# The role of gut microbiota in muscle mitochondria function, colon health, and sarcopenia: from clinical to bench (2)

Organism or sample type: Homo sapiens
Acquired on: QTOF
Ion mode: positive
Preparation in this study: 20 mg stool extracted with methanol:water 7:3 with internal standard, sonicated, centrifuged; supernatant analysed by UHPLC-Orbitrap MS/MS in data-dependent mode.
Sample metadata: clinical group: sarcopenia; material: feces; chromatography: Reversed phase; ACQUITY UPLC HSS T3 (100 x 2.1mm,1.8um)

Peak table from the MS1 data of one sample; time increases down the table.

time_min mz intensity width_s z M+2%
8.06 475.340 3.6e2 17 - -
8.07 405.351 1.1e3 3 - -
8.07 207.174 6.7e2 3 - -
8.07 109.101 5.2e2 3 - -
8.07 81.070 3.9e2 10 - -
8.07 95.086 3.8e2 12 - -
8.08 123.116 4.6e2 2 - -
8.09 417.299 4.8e2 3 - -
8.09 91.055 3.3e2 2 - -
8.09 461.361 3.2e2 10 - -
8.09 457.292 1.1e3 3 - -
8.09 453.167 4.5e2 2 - -
8.10 432.238 9.1e2 3 - -
8.10 107.967 5.6e2 35 - -
8.10 531.328 4.9e2 21 - -
8.11 277.180 4.5e2 2 - -
8.11 435.310 3.3e2 2 - -
8.13 473.326 4.9e2 18 - -
8.13 349.199 4.9e2 24 - -
8.13 409.341 4.7e2 4 - -
8.13 457.331 3.9e2 14 - -
8.13 545.344 3.3e2 6 - -
8.13 521.344 2.9e2 4 - -
8.14 339.250 6.2e2 7 - -
8.14 541.218 4.0e2 3 - -
8.14 547.360 3.9e2 13 - -
8.15 517.349 9.2e2 30 - -
8.15 441.336 8.3e2 20 - -
8.15 478.228 5.1e2 3 - -
8.15 353.268 5.0e2 2 - -
8.15 299.258 4.6e2 3 - -
8.15 879.545 4.5e2 2 - -
8.16 393.261 4.5e2 3 - -
8.16 484.241 4.0e2 3 - -
8.16 475.303 3.8e2 4 - -
8.17 240.988 3.3e2 4 - -
8.21 157.974 4.9e2 73 - -
8.24 501.354 6.4e2 12 - -
8.24 425.340 6.3e2 23 - -
8.24 82.998 2.6e2 2 - -
8.24 443.351 7.7e2 23 - -
8.25 332.279 4.0e2 27 - -
8.25 81.070 3.6e2 25 - -
8.26 401.341 4.7e2 2 - -
8.26 449.287 2.9e2 3 - -
8.27 418.389 7.6e2 4 - -
8.28 473.239 9.2e2 4 - -
8.28 516.232 5.4e2 4 - -
8.28 489.213 4.7e2 3 - -
8.28 475.237 3.4e2 3 - -
8.28 841.510 2.9e2 2 - -
8.29 375.288 9.3e2 4 - -
8.29 929.478 8.8e2 3 1 -
8.30 339.268 7.8e2 4 - -
8.30 829.553 4.1e2 3 - -
8.30 490.245 3.3e2 3 - -
8.32 424.282 4.3e2 2 - -
8.32 868.529 3.8e2 3 - -
8.32 475.302 3.7e2 6 - -
8.33 429.240 1.1e3 3 - -
8.33 783.574 6.5e2 2 - -
8.34 545.344 5.2e2 10 - -
8.34 355.262 4.6e2 2 - -
8.34 830.640 4.4e2 2 - -
8.35 547.360 7.5e2 9 - -
8.35 477.315 7.1e2 4 - -
8.36 476.304 1.2e3 3 - -
8.36 898.679 1.1e3 2 1 -
8.36 897.675 1.0e3 2 - -
8.36 289.191 9.4e2 3 - -
8.36 339.251 5.0e2 2 - -
8.36 519.329 4.4e2 15 - -
8.36 520.337 4.2e2 3 - -
8.36 549.375 3.5e2 6 - -
8.36 517.314 3.3e2 3 - -
8.36 479.335 2.4e2 5 - -
8.37 449.287 2.8e2 3 - -
8.38 521.343 4.6e2 11 - -
8.38 501.318 5.4e2 49 - -
8.38 482.314 3.6e2 2 - -
8.40 441.336 1.3e3 16 - -
8.40 281.247 9.9e2 36 - -
8.40 459.346 8.2e2 29 - -
8.40 332.279 4.5e2 45 - -
8.40 251.201 4.4e2 16 - -
8.40 309.205 3.6e2 15 - -
8.40 458.334 3.4e2 13 - -
8.41 351.253 6.0e2 5 - -
8.41 415.210 3.9e2 5 - -
8.42 513.354 3.8e2 2 - -
8.42 289.141 3.7e2 2 - -
8.42 328.247 3.6e2 12 - -
8.42 267.159 3.3e2 2 - -
8.42 95.085 2.7e2 7 - -
8.42 320.228 2.5e2 4 - -
8.43 437.340 6.6e2 3 - -
8.43 391.246 6.2e2 4 - -
8.43 517.348 9.3e2 20 1 -
8.43 256.964 8.1e2 19 - -
8.43 142.976 5.7e2 17 - -
8.43 335.219 4.6e2 62 - -
8.45 311.222 4.2e2 44 - -
8.45 69.994 2.6e2 3 - -
8.46 457.330 9.1e2 16 - -
8.46 466.351 3.7e2 3 - -
8.46 439.321 3.0e2 4 - -
8.47 475.341 1.1e3 17 - -
8.47 385.343 6.6e2 3 - -
8.48 442.339 3.5e2 13 - -
8.48 446.263 1.2e3 3 - -
8.48 314.269 9.7e2 21 - -
8.48 158.997 3.2e2 17 - -
8.49 356.352 1.1e3 5 - -
8.49 473.324 5.4e2 11 - -
8.49 414.236 5.0e2 3 - -
8.49 415.321 3.6e2 3 - -
8.49 89.060 3.5e2 2 - -
8.50 476.344 3.2e2 7 - -
8.51 531.327 5.0e2 4 - -
8.51 80.948 3.3e2 17 - -
8.52 338.967 3.8e2 16 - -
8.52 518.353 2.7e2 4 - -
8.52 526.430 2.6e2 5 - -
8.53 415.211 1.2e3 3 - -
8.53 437.193 7.4e2 3 - -
8.53 124.024 7.5e2 56 - -
8.55 180.978 1.3e3 34 - -
8.55 298.246 4.1e2 35 - -
8.56 421.346 1.3e3 3 1 -
8.56 457.366 7.0e2 3 - -
8.56 391.245 3.6e2 5 - -
8.57 454.292 9.8e2 3 - -
8.58 476.274 3.4e2 3 - -
8.58 346.258 3.5e2 18 - -
8.59 395.276 4.7e2 2 - -
8.60 89.060 2.4e2 3 - -
8.61 240.987 2.6e2 4 - -
8.62 262.981 6.6e2 17 - -
8.62 320.228 3.1e2 8 - -
8.63 228.129 6.3e2 80 - -
8.63 351.214 3.8e2 41 - -
8.63 82.998 2.8e2 5 - -
8.63 526.430 2.7e2 7 - -
8.64 245.151 1.0e3 4 - -
8.64 337.235 9.9e2 13 - -
8.64 291.194 3.4e2 29 - -
8.64 158.964 2.8e2 3 - -
8.66 543.296 6.5e2 3 - -
8.66 391.245 3.9e2 2 - -
8.67 309.205 4.2e2 13 - -
8.68 399.358 9.2e2 3 - -
8.68 907.574 7.8e2 2 - -
8.68 547.359 3.2e2 7 - -
8.68 328.247 2.9e2 7 - -
8.69 426.344 5.3e2 31 - -
8.69 498.256 4.8e2 3 - -
8.69 492.245 4.3e2 3 - -
8.72 363.336 4.0e2 5 - -
8.72 503.334 3.2e2 7 - -
8.73 442.340 2.8e2 4 - -
8.76 506.404 1.0e3 4 - -
8.76 165.091 4.9e2 30 - -
8.76 207.159 3.0e2 4 - -
8.77 328.248 2.4e2 5 - -
8.78 411.359 6.6e2 5 - -
8.80 503.335 3.5e2 4 - -
8.81 502.358 6.8e2 23 - -
8.81 229.140 3.3e2 18 - -
8.81 338.968 2.5e2 5 - -
8.82 600.415 5.7e2 16 - -
8.82 459.382 4.3e2 2 - -
8.82 599.408 4.1e2 7 - -
8.83 81.070 2.6e2 5 - -
8.83 303.232 9.7e2 4 - -
8.83 498.379 6.8e2 3 - -
8.84 343.225 4.7e2 3 - -
8.85 157.974 6.0e2 51 - -
8.85 526.430 2.5e2 6 - -
8.87 467.298 6.0e2 3 - -
8.87 415.321 5.7e2 3 - -
8.89 454.387 3.1e2 2 - -
8.92 341.284 8.9e2 3 - -
8.92 191.180 5.4e2 2 - -
8.93 457.331 3.5e2 9 - -
8.94 515.334 6.1e2 4 - -
8.94 316.285 4.1e2 4 - -
8.95 333.203 5.1e2 43 - -
8.95 320.229 3.1e2 3 - -
8.96 186.119 2.8e2 6 - -
8.97 89.060 2.8e2 3 - -
8.97 229.141 2.8e2 16 - -
8.97 309.205 2.6e2 5 - -
8.98 480.308 1.1e3 4 1 -
8.98 104.993 9.3e2 52 - -
8.98 502.290 4.6e2 2 - -
8.99 321.240 5.5e2 52 - -
8.99 499.375 5.3e2 11 - -
8.99 368.288 3.9e2 6 - -
8.99 501.318 3.4e2 6 - -
9.00 426.356 8.3e2 9 - -
9.00 478.321 3.1e2 2 - -
9.01 529.350 2.4e2 4 - -
9.02 498.377 3.9e2 2 - -
9.02 349.273 2.9e2 3 - -
9.02 472.343 3.1e2 3 - -
9.03 389.266 9.4e2 8 - -
9.05 427.357 8.0e2 4 - -
9.05 611.285 4.8e2 2 - -
9.05 415.320 4.7e2 2 - -
9.05 81.070 3.0e2 7 - -
9.06 597.375 1.1e3 3 - -
9.06 452.321 6.2e2 14 - -
9.06 320.228 3.4e2 7 - -
9.07 468.308 7.2e2 5 - -
9.07 515.373 3.3e2 2 - -
9.07 522.354 3.1e2 4 - -
9.09 293.210 5.9e2 11 - -
9.14 317.209 7.3e2 3 - -
9.20 426.349 5.2e2 10 - -
9.20 526.430 3.3e2 10 - -
9.21 415.320 6.7e2 4 - -
9.21 463.377 2.8e2 5 - -
9.22 351.251 6.8e2 7 - -
9.22 165.091 4.3e2 13 - -
9.22 89.060 3.1e2 6 - -
9.25 425.341 1.2e3 10 - -
9.25 468.307 6.3e2 3 - -
9.25 570.915 3.6e2 10 - -
9.25 358.368 3.6e2 4 - -
9.25 383.279 3.3e2 3 - -
9.25 462.365 2.7e2 4 - -
9.26 317.209 7.1e2 5 - -
9.26 277.216 6.1e2 10 - -
9.26 158.963 3.5e2 12 - -
9.26 515.370 3.3e2 4 - -
9.26 351.214 3.2e2 11 - -
9.26 475.302 3.1e2 2 - -
9.27 359.294 4.3e2 2 - -
9.27 575.391 4.3e2 5 - -
9.27 549.375 3.4e2 4 - -
9.27 531.365 4.0e2 8 - -
9.27 477.318 3.9e2 3 - -
9.27 573.375 3.3e2 3 - -
9.27 485.323 3.2e2 5 - -
9.28 547.358 3.8e2 3 - -
9.28 505.350 3.7e2 3 - -
9.29 481.312 5.7e2 3 - -
9.29 529.349 4.2e2 12 - -
9.29 499.375 4.2e2 7 - -
9.29 309.205 2.6e2 5 - -
9.30 529.889 5.5e2 140 - -
9.32 486.295 5.0e2 4 - -
9.33 409.198 3.8e2 2 - -
9.34 387.216 4.4e2 3 - -
9.35 205.143 8.0e2 84 - -
9.35 453.318 5.7e2 3 - -
9.36 532.336 7.2e2 4 - -
9.36 526.431 3.1e2 6 - -
9.37 457.331 2.9e2 3 - -
9.38 463.376 2.8e2 3 - -
9.39 497.323 5.3e2 3 - -
9.41 618.427 8.9e2 3 1 -
9.41 80.948 4.6e2 55 - -
9.41 445.331 3.4e2 4 - -
9.42 229.141 3.5e2 15 - -
9.44 317.247 6.2e2 4 - -
9.44 163.133 6.1e2 83 - -
9.45 391.224 5.8e2 4 - -
9.45 411.321 2.7e2 2 - -
9.47 223.169 8.0e2 4 - -
9.47 320.228 4.1e2 6 - -
9.49 107.967 7.1e2 67 - -
9.49 333.205 2.8e2 3 - -
9.51 455.276 4.6e2 3 - -
9.51 531.365 2.5e2 6 - -
9.52 415.284 4.7e2 3 - -
9.52 330.301 4.6e2 3 - -
9.52 441.335 4.0e2 9 - -
9.53 502.358 4.0e2 8 - -
9.55 281.247 1.1e3 8 - -
9.55 229.141 3.8e2 11 - -
9.56 301.141 9.1e2 5 - -
9.56 279.159 7.1e2 4 - -
9.56 505.349 3.3e2 2 - -
9.56 482.405 2.8e2 6 - -
9.58 149.023 1.0e3 5 - -
9.59 457.289 4.8e2 23 - -
9.59 529.349 2.5e2 3 - -
9.60 452.321 3.1e2 4 - -
9.62 499.374 5.9e2 5 - -
9.62 395.276 3.9e2 3 - -
9.62 417.299 3.8e2 12 - -
9.63 341.205 4.0e2 3 - -
9.63 445.330 3.7e2 10 - -
9.63 207.159 3.2e2 4 - -
9.63 309.206 3.1e2 3 - -
9.65 457.366 3.5e2 2 - -
9.66 158.964 3.5e2 26 - -
9.66 618.426 3.1e2 4 - -
9.68 157.974 3.1e2 3 - -
9.70 463.341 3.8e2 20 - -
9.70 333.203 3.0e2 3 - -
9.71 431.316 2.9e2 6 - -
9.72 517.349 8.9e2 7 1 -
9.72 577.405 5.4e2 9 - -
9.72 513.355 5.2e2 4 - -
9.72 471.307 3.7e2 5 - -
9.72 555.365 3.6e2 4 - -
9.73 533.380 5.2e2 14 - -
9.73 511.338 3.8e2 3 - -
9.73 551.391 2.8e2 3 - -
9.74 546.352 9.1e2 3 - -
9.74 547.357 5.9e2 4 - -
9.74 573.374 4.5e2 6 - -
9.74 560.367 3.8e2 2 - -
9.74 647.447 3.6e2 3 - -
9.74 603.421 3.4e2 4 - -
9.75 531.365 1.2e3 5 1 -
9.75 557.380 8.9e2 6 - -
9.75 897.490 8.2e2 2 - -
9.75 575.391 6.8e2 5 - -
9.75 415.260 6.7e2 2 - -
9.75 485.359 6.6e2 15 - -
9.75 515.330 4.1e2 4 - -
9.75 532.337 3.8e2 2 - -
9.75 527.333 3.3e2 6 - -
9.75 545.342 3.1e2 4 - -
9.76 364.282 1.2e3 3 - -
9.76 529.349 9.3e2 6 1 -
9.76 501.318 6.7e2 6 - -
9.76 549.374 4.6e2 5 - -
9.76 562.380 4.4e2 2 - -
9.76 559.396 4.3e2 4 - -
9.76 483.308 3.3e2 4 - -
9.77 487.340 3.9e2 7 - -
9.78 223.169 2.6e2 4 - -
9.81 228.129 4.9e2 42 - -
9.81 467.239 4.5e2 3 - -
9.81 445.258 4.4e2 2 - -
9.81 441.335 3.3e2 18 - -
9.81 229.141 3.0e2 3 - -
9.81 475.341 3.4e2 5 - -
9.82 349.274 9.7e2 7 - -
9.82 295.226 3.7e2 21 - -
9.82 482.406 2.9e2 2 - -
9.83 427.244 4.2e2 5 - -
9.83 634.431 3.6e2 2 - -
9.83 445.331 3.2e2 8 - -
9.84 81.070 3.4e2 3 - -
9.84 333.203 3.0e2 5 - -
9.85 323.256 6.8e2 2 - -
9.85 639.385 5.2e2 2 - -
9.85 483.308 3.3e2 3 - -
9.86 372.289 9.7e2 3 - -
9.86 265.253 6.0e2 3 - -
9.86 645.501 5.4e2 4 - -
9.86 405.263 3.3e2 5 - -
9.86 639.486 3.2e2 3 - -
9.87 425.341 3.9e2 15 - -
9.87 482.403 2.7e2 3 - -
9.88 462.365 3.4e2 21 - -
9.88 350.277 3.1e2 2 - -
9.89 158.964 3.7e2 44 - -
9.90 427.387 3.3e2 3 - -
9.91 457.291 8.5e2 4 - -
9.91 207.159 3.1e2 12 - -
9.92 417.300 5.7e2 3 - -
9.92 444.355 5.7e2 31 - -
9.92 507.366 3.0e2 10 - -
9.93 305.245 4.4e2 32 - -
9.93 333.202 2.9e2 6 - -
9.93 732.544 2.5e2 5 - -
9.94 570.456 2.9e2 15 - -
9.95 229.140 3.9e2 7 - -
9.95 163.133 5.4e2 40 - -
9.96 104.993 5.8e2 20 - -
9.96 592.324 2.6e2 2 - -
9.96 525.374 2.4e2 2 - -
9.97 553.280 5.0e2 2 - -
9.97 546.352 3.4e2 3 - -
9.98 427.245 5.6e2 4 - -
9.98 477.393 5.4e2 3 - -
9.99 524.370 9.4e2 7 - -
10.00 499.376 4.8e2 7 - -
10.00 447.373 2.7e2 4 - -
10.00 385.346 5.4e2 39 - -
10.00 864.623 4.5e2 3 - -
10.02 644.493 8.9e2 7 - -
10.04 153.128 6.1e2 2 - -
10.04 203.034 5.7e2 2 - -
10.04 618.427 2.8e2 2 - -
10.05 820.597 7.4e2 3 - -
10.05 441.261 5.0e2 3 - -
10.05 419.279 3.7e2 3 - -
10.06 605.423 4.7e2 4 - -
10.07 790.549 4.9e2 3 - -
10.08 776.571 9.5e2 4 1 -
10.09 746.524 1.2e3 4 1 -
10.09 641.471 5.9e2 2 - -
10.09 316.285 2.9e2 2 - -
